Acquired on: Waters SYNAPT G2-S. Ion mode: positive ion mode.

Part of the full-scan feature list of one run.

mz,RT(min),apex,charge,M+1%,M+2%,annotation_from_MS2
328.248,7.00,4.1e5,-,-,-,
489.245,7.00,1.9e5,-,-,-,
255.211,7.00,1.7e5,-,-,-,C19H27+
467.151,7.00,4.9e4,-,-,-,
273.221,7.00,3.9e4,-,-,-,
209.117,7.00,2.8e4,-,-,-,C12H17O3+
340.248,7.00,1.9e4,-,-,-,
437.214,7.00,1.7e4,1,24,-,
251.128,7.00,1.0e4,-,-,-,
479.224,7.00,1.0e4,-,-,-,
215.179,7.00,9.8e3,-,-,-,
341.250,7.00,9.8e3,-,-,-,
199.148,7.00,9.2e3,-,-,-,
173.133,7.00,6.6e3,-,-,-,
145.101,7.00,6.4e3,-,-,-,
159.117,7.00,5.6e3,-,-,-,
147.117,7.00,4.6e3,-,-,-,
203.180,7.00,3.8e3,-,-,-,
213.164,7.00,3.6e3,-,-,-,
487.251,7.00,3.4e3,-,-,-,
185.133,7.00,2.8e3,-,-,-,
511.250,7.05,6.4e3,-,-,-,
414.300,7.14,6.2e4,1,25,-,
163.148,7.14,2.8e3,-,-,-,
513.266,7.19,2.5e4,1,24,-,
443.224,7.19,1.9e4,-,-,-,
355.263,7.19,7.6e3,-,-,-,
279.232,7.19,6.1e3,-,-,-,
437.252,7.19,3.2e3,-,-,-,
342.264,7.25,3.0e4,1,20,-,
455.224,7.25,7.7e3,-,-,-,
271.188,7.33,6.6e3,-,-,-,
288.290,7.39,1.2e5,1,16,-,
416.315,7.39,7.0e4,-,-,-,
419.204,7.39,2.8e3,-,-,-,
344.280,7.47,4.8e3,-,-,-,
493.277,7.53,3.6e3,-,-,-,
449.250,7.53,2.8e3,-,-,-,
209.118,7.61,7.3e4,-,-,-,
251.127,7.61,5.1e3,-,-,-,
